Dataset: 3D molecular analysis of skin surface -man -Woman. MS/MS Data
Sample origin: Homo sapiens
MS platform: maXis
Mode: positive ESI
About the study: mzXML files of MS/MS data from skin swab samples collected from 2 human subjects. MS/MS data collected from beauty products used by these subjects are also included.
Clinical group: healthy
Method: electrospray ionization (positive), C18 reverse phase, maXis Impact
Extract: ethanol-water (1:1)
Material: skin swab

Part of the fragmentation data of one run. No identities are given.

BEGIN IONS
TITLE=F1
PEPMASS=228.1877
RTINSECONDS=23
143.9590 100
100.1252 93
186.0768 93
128.9483 90
142.9841 90
166.0826 83
108.9950 80
135.0800 80
184.9629 78
167.0714 75
END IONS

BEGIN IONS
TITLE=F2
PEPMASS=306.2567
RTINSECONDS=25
160.1318 100
175.0706 30
202.1286 28
224.9924 27
100.9933 26
243.1743 25
141.0639 24
160.0452 24
287.1274 22
165.8212 21
END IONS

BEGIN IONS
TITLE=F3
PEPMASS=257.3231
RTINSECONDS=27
152.1103 100
171.1392 100
191.0390 91
210.9940 88
241.8912 83
128.9821 81
142.9389 81
142.0434 69
182.0622 69
241.1830 69
END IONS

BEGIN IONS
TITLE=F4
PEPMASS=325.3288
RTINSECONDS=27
176.1292 100
120.0852 35
207.1669 27
193.1238 26
112.0491 26
279.2377 26
285.2749 26
101.9734 24
177.1286 24
283.2691 23
END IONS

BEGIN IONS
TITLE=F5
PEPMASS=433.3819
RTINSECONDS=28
228.1188 100
304.1406 13
360.0614 13
308.9242 13
349.0418 12
365.1771 12
430.9647 12
117.0646 10
206.1342 10
305.0089 10
END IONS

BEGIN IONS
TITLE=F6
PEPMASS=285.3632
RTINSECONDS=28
146.1133 100
225.0726 92
155.0001 87
265.2807 80
121.0970 75
283.1891 75
149.0602 72
217.9852 67
283.1318 67
235.2887 64
END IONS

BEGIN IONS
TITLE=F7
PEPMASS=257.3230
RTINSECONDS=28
242.1479 100
241.1209 98
199.1714 83
130.0963 80
226.1756 78
146.9974 73
147.0312 73
168.0475 73
239.1457 73
204.0795 72
END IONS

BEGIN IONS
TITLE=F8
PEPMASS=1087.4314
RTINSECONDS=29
922.0062 100
779.4869 53
166.0849 47
766.2650 39
923.0908 38
326.9797 37
789.8215 36
875.5076 35
899.8989 35
656.2254 35
END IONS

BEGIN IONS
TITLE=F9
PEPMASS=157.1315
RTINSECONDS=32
110.0736 100
113.0245 39
94.1230 10
END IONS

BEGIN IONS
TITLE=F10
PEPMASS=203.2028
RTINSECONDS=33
142.0837 100
188.0610 98
201.0464 96
142.0505 94
182.9629 91
109.0781 83
163.0169 83
160.9578 74
188.1256 74
144.0808 72
END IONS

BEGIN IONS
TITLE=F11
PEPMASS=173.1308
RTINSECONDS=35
159.0783 100
130.9626 85
154.9580 78
111.0487 77
132.0991 70
129.1358 67
96.9332 62
158.1125 62
171.0610 62
113.0308 60
END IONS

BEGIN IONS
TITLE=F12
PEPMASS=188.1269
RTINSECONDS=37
119.0668 100
171.0947 95
188.1262 95
164.9431 80
142.0693 79
146.0591 79
100.9331 77
170.9802 74
167.9752 67
142.0906 66
END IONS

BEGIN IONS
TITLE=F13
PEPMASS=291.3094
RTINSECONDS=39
160.1320 100
289.2173 47
145.1070 43
140.1050 37
142.1259 37
210.1792 36
277.1198 36
232.9591 35
272.1501 34
157.9321 33
END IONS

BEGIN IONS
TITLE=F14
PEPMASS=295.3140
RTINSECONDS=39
293.2391 100
160.1317 51
157.9847 18
142.9600 16
280.2325 16
210.9965 15
104.9486 15
147.0359 15
115.0750 14
293.0920 13
END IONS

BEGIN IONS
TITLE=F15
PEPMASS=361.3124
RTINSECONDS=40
163.0749 100
199.9104 50
115.9776 40
251.0879 39
232.0669 38
250.0824 35
343.1771 35
205.1010 34
347.3072 33
209.9312 31
END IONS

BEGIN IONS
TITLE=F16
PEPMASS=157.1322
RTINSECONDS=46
112.0258 100
146.1132 57
132.0807 53
121.0290 50
148.0293 50
97.0625 49
142.0621 48
110.0694 47
141.0866 47
114.0548 44
END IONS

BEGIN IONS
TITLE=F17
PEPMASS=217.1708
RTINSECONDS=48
215.0919 100
173.0132 93
215.0219 91
179.0484 89
201.1786 88
174.0404 79
215.1211 71
171.0088 70
157.0806 68
199.0000 61
END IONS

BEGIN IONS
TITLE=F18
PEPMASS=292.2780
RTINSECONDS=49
160.1311 100
284.1034 36
142.1214 35
155.8634 32
267.9904 32
162.0221 29
177.1629 29
233.0777 29
159.0721 27
161.1343 27
END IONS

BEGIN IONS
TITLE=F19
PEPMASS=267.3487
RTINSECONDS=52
205.0983 100
229.2142 91
220.9596 72
174.9924 60
231.9489 60
240.2348 47
226.9213 46
192.9965 45
249.1495 35
248.0138 34
END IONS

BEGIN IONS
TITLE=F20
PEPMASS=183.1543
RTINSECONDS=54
181.0939 100
141.9574 99
145.9410 61
113.9615 59
162.9632 56
164.9967 56
167.0685 56
181.0766 53
111.0444 49
134.9664 44
END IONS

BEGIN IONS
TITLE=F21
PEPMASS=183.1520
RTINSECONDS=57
141.9582 100
159.9711 49
181.0750 39
135.1237 37
109.0624 36
155.0655 36
161.0409 36
153.0811 35
125.1130 34
86.9315 32
END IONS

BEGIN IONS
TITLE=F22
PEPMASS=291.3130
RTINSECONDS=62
273.2123 100
272.9386 68
264.9078 66
180.0777 65
155.1289 62
225.0366 56
141.8890 55
161.1418 52
142.1214 51
275.0434 51
END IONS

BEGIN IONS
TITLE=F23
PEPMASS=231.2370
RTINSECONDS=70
229.1551 100
229.1144 81
183.1097 78
161.0459 51
144.9561 44
148.9532 42
229.0908 37
103.0755 35
141.0512 33
191.9737 33
END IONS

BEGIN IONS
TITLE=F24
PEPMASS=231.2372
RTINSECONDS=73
229.1198 100
183.1175 82
229.1555 80
211.1065 56
221.0366 45
189.9539 42
185.9951 38
179.0565 37
181.1556 37
115.9648 36
END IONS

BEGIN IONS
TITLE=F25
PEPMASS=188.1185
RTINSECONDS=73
146.0603 100
118.0667 51
145.0856 30
141.0914 28
145.9521 28
173.0787 28
171.1026 27
126.0764 25
170.9724 24
143.0768 22
END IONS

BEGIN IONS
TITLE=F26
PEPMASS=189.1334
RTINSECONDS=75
149.9640 100
144.0832 65
145.9524 65
142.9794 57
151.9974 57
168.9698 56
170.0554 51
146.0413 49
171.0586 49
128.9867 47
END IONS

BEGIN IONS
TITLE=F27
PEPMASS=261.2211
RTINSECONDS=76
132.1004 100
130.0490 87
223.0625 87
244.1201 85
165.0023 84
130.9970 71
166.9738 71
215.1422 64
242.0865 56
249.9675 53
END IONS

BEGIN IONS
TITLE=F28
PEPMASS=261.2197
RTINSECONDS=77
174.9874 100
132.1002 99
145.9283 71
243.9879 67
126.0921 66
246.1186 55
131.0013 53
222.0113 51
223.0468 51
232.0371 51
END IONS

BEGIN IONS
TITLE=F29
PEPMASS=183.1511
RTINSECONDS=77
165.0978 100
141.9730 78
165.0557 69
163.9381 68
124.0492 63
181.0835 57
141.9531 55
81.0493 46
162.1364 28
139.1060 15
END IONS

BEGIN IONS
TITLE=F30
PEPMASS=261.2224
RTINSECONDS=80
133.0661 100
107.9566 82
139.0778 79
170.1254 74
189.9239 74
220.1443 74
118.0832 65
150.9394 65
169.0759 57
243.2238 54
END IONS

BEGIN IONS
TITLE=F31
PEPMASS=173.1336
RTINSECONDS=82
110.0091 100
156.0451 98
108.0807 96
128.0392 96
155.0647 81
129.0636 77
132.1267 35
END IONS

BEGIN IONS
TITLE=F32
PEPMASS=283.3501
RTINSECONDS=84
243.2283 100
139.1106 77
275.2450 77
281.1508 74
176.9697 69
194.0014 69
264.0946 69
174.9899 67
216.0562 67
156.0747 62
END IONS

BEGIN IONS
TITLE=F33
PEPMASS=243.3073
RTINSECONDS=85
183.0971 100
187.0742 54
114.0910 46
135.1145 37
241.1332 37
182.0808 36
231.0649 36
END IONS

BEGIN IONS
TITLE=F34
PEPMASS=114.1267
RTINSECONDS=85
97.0605 100
95.0556 92
111.9753 84
98.9378 79
112.1459 34
END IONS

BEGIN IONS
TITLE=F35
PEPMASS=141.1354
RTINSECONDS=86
125.0951 100
103.1138 62
121.9743 51
113.9592 48
107.0836 44
END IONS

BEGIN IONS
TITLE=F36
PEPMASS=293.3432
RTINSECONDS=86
160.1318 100
142.1261 67
170.0213 53
164.0956 52
163.1131 49
179.1363 49
231.1070 38
275.2282 37
234.1421 36
251.1196 33
END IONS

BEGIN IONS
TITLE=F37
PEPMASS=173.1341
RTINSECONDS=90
156.1006 100
157.0044 90
114.0900 85
115.0314 79
132.0041 77
150.0078 74
157.1092 69
158.0009 62
156.9646 61
165.0106 56
END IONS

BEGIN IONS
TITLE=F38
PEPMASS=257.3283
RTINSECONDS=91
129.0282 100
219.2158 100
237.0417 98
199.0992 93
233.1636 89
219.0273 87
159.9906 85
195.0625 83
255.1350 81
182.1543 80
END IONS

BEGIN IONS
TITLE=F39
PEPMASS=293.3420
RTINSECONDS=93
161.1353 100
233.0815 90
235.0817 90
146.9718 87
160.1333 79
187.9988 77
143.0682 75
257.8086 62
291.1574 26
273.7322 13
END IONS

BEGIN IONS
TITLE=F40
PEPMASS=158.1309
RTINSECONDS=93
97.9674 100
106.9961 51
141.9612 49
125.0294 43
101.0401 42
127.9725 40
145.9338 38
140.9600 31
141.0876 26
END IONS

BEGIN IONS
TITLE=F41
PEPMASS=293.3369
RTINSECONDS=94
160.1320 100
118.0645 26
161.1292 22
248.1083 15
211.9610 14
176.0134 13
221.9523 13
205.0942 12
224.9000 12
272.8832 12
END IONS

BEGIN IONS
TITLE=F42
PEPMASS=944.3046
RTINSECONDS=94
199.1159 100
460.9861 87
395.8640 85
432.8747 83
539.4114 77
667.0239 77
658.6116 73
661.9507 71
886.0877 60
616.0267 58
END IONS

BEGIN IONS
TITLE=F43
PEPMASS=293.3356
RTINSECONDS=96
160.1312 100
142.1208 93
127.0375 74
224.0084 72
191.9866 69
291.1502 67
125.0559 61
273.2151 59
111.0810 56
248.0079 52
END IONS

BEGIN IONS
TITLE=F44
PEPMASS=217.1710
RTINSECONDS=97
192.1133 100
185.1228 93
193.0163 93
181.0811 90
122.9154 88
174.9877 88
198.1284 84
128.9873 78
215.0865 78
137.0907 71
END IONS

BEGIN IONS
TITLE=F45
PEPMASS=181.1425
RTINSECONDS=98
141.9580 100
114.9521 35
118.0449 35
95.0235 33
139.9669 31
159.9659 30
136.0745 28
108.0152 27
125.0586 26
95.9744 25
END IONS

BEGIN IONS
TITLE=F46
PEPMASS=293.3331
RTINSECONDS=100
160.1338 100
231.7552 58
291.0869 58
140.0428 43
254.8674 43
201.0408 40
160.0581 37
273.0768 36
173.9416 35
86.8896 34
END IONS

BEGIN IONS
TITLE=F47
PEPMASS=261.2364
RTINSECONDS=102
161.0691 100
177.9641 87
173.9887 85
203.9233 79
142.0603 75
241.1332 70
204.9305 69
215.1068 69
259.0811 67
146.9738 64
END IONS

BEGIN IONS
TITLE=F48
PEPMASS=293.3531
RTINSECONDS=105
160.1337 100
207.0606 42
277.1161 39
107.0512 38
240.0525 37
139.0335 35
142.1218 35
190.9205 32
100.9937 31
142.9343 31
END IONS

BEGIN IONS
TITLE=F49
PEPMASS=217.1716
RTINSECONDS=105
123.1249 100
147.0002 96
174.9916 87
159.0424 76
125.0913 69
167.9214 69
159.1027 35
114.1320 31
87.0398 9
END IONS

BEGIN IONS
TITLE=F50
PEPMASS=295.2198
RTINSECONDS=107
293.2418 100
160.1392 77
247.0559 43
237.1268 38
279.0845 38
277.1729 37
130.0470 36
248.0578 36
174.9508 35
236.0464 35
END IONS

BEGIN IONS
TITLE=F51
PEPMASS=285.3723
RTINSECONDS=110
243.2325 100
248.2522 46
224.1006 43
283.1469 42
223.1394 38
74.9821 38
199.1998 35
232.0522 34
237.0135 34
265.1412 34
END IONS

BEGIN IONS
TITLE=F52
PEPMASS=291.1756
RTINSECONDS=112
139.0366 100
160.1328 67
165.0526 47
273.0766 45
161.0590 45
247.0776 31
147.0461 30
205.0941 30
103.0580 29
123.0418 28
END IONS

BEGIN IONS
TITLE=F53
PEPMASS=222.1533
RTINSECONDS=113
202.0266 100
178.1766 78
182.0838 75
81.0857 72
107.0493 72
150.9812 69
168.1046 64
187.0908 62
203.0178 58
176.0711 52
END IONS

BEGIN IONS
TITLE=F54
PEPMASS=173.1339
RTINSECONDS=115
125.0958 100
115.0331 84
158.0003 74
157.0886 56
112.9912 52
END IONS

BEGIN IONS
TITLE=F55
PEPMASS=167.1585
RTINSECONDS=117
125.0958 100
131.0724 98
130.9631 96
126.0367 94
96.9437 87
137.0533 87
125.9854 79
151.0937 77
159.0099 74
147.0509 72
END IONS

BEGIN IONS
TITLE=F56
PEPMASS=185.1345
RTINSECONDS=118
145.9285 100
122.0365 94
105.0349 89
159.9672 89
143.9640 85
183.1031 83
166.0903 78
183.0759 76
113.9595 74
115.9611 74
END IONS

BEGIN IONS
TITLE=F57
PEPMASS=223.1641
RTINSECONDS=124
141.9565 100
203.1393 82
167.0687 68
180.1339 67
173.0421 65
188.0607 49
163.0143 44
220.9890 44
146.0582 43
160.9653 38
END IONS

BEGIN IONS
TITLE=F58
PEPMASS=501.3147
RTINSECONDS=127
247.7913 100
127.0373 87
181.0836 87
130.0538 85
152.8625 85
413.1478 85
213.1209 83
205.9059 81
250.0361 79
413.2490 79
END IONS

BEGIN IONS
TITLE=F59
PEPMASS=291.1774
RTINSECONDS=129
160.1339 100
139.0377 94
123.0431 81
147.0435 42
163.0451 35
140.0418 33
161.0596 32
249.0768 32
207.0731 28
103.0538 28
END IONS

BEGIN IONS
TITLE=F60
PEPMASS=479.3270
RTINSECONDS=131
281.1013 100
209.0826 62
299.1281 56
185.0813 55
217.0866 50
411.7082 47
475.2648 45
312.1314 44
98.9720 43
229.0963 43
END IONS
